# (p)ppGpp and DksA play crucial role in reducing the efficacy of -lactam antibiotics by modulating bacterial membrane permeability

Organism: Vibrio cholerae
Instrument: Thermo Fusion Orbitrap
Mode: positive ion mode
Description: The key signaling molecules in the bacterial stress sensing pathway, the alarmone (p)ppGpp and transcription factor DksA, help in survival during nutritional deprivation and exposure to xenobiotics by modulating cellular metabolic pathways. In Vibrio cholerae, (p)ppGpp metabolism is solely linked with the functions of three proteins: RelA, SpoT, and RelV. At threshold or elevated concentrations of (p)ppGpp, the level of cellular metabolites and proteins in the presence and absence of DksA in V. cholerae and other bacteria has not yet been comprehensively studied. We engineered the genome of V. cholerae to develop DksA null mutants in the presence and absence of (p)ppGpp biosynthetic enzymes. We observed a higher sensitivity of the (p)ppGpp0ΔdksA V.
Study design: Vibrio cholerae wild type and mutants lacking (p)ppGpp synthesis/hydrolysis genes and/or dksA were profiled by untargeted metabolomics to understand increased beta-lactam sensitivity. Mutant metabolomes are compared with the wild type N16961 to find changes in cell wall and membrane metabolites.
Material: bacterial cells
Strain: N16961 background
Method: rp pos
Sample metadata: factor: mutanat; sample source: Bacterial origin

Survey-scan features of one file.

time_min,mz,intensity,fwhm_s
8.32,221.117,5.0e3,11
8.32,253.253,4.8e3,27
8.32,277.096,4.4e3,23
8.34,189.112,2.8e4,9
8.34,104.963,2.0e4,94
8.34,611.325,1.7e4,7
8.34,148.976,1.6e4,83
8.34,171.101,1.6e4,12
8.34,233.076,1.6e4,12
8.34,107.086,1.5e4,41
8.34,608.847,1.5e4,7
8.34,205.086,1.3e4,27
8.34,181.122,1.1e4,43
8.34,192.008,6.6e3,43
8.34,201.112,6.2e3,110
8.34,317.244,4.9e3,16
8.37,203.128,2.4e4,7
8.37,136.022,2.1e4,76
8.37,630.860,1.9e4,7
8.37,611.356,1.9e4,7
8.37,633.338,1.6e4,7
8.37,470.281,1.3e4,7
8.37,163.061,1.1e4,23
8.37,143.997,6.7e3,133
8.37,375.183,5.1e3,25
8.37,281.248,4.9e3,20
8.40,195.099,2.3e4,21
8.40,633.369,1.7e4,11
8.40,652.874,1.5e4,7
8.40,655.351,1.4e4,7
8.40,655.382,1.4e4,7
8.40,181.071,1.1e4,20
8.40,209.117,1.0e4,51
8.40,231.099,7.0e3,14
8.40,212.053,5.7e3,103
8.40,225.147,5.2e3,32
8.43,195.065,2.5e4,7
8.43,729.396,2.2e4,7
8.43,306.264,1.7e4,21
8.43,285.191,1.6e4,259
8.43,122.930,6.5e3,89
8.43,86.060,6.4e3,381
8.43,256.079,6.3e3,18
8.43,221.116,6.3e3,18
8.43,174.976,5.6e3,16
8.43,116.107,4.7e3,14
8.46,278.269,2.3e4,473
8.46,696.899,1.1e4,7
8.46,677.396,9.9e3,7
8.46,175.985,9.9e3,117
8.46,133.959,8.1e3,90
8.46,699.378,7.1e3,7
8.46,136.105,6.8e3,333
8.46,216.129,5.5e3,55
8.49,229.141,1.2e4,14
8.49,283.152,1.0e4,12
8.49,207.159,8.4e3,14
8.49,173.079,6.5e3,90
8.49,116.017,5.8e3,209
8.49,127.979,5.8e3,46
8.52,180.051,2.7e4,37
8.52,538.327,1.9e4,5
8.52,202.033,1.9e4,39
8.52,165.091,1.2e4,74
8.52,159.982,1.1e4,50
8.52,362.254,8.2e3,12
8.52,117.989,8.0e3,199
8.52,199.133,7.5e3,32
8.52,128.107,5.5e3,11
8.55,130.963,1.8e4,112
8.55,275.125,9.8e3,7
8.55,166.036,9.7e3,32
8.55,243.099,8.3e3,7
8.55,311.256,7.2e3,44
8.58,136.990,2.4e4,87
8.58,405.246,1.4e4,9
8.58,442.301,1.3e4,94
8.58,449.144,1.1e4,7
8.58,173.985,9.5e3,89
8.58,88.991,8.9e3,179
8.58,291.120,8.0e3,11
8.58,185.080,6.9e3,18
8.58,253.216,6.8e3,53
8.58,116.053,6.7e3,19
8.58,177.127,5.4e3,25
8.58,289.105,5.1e3,21
8.58,250.201,4.8e3,12
8.61,251.125,1.5e4,14
8.61,155.068,1.4e4,335
8.61,175.075,1.2e4,11
8.61,191.972,1.1e4,105
8.61,257.078,1.0e4,7
8.61,130.086,7.7e3,378
8.61,235.096,6.3e3,14
8.61,158.012,6.2e3,69
8.61,469.099,6.1e3,25
8.61,226.159,6.0e3,19
8.61,136.954,5.2e3,32
8.61,299.247,5.0e3,30
8.64,143.959,7.2e3,60
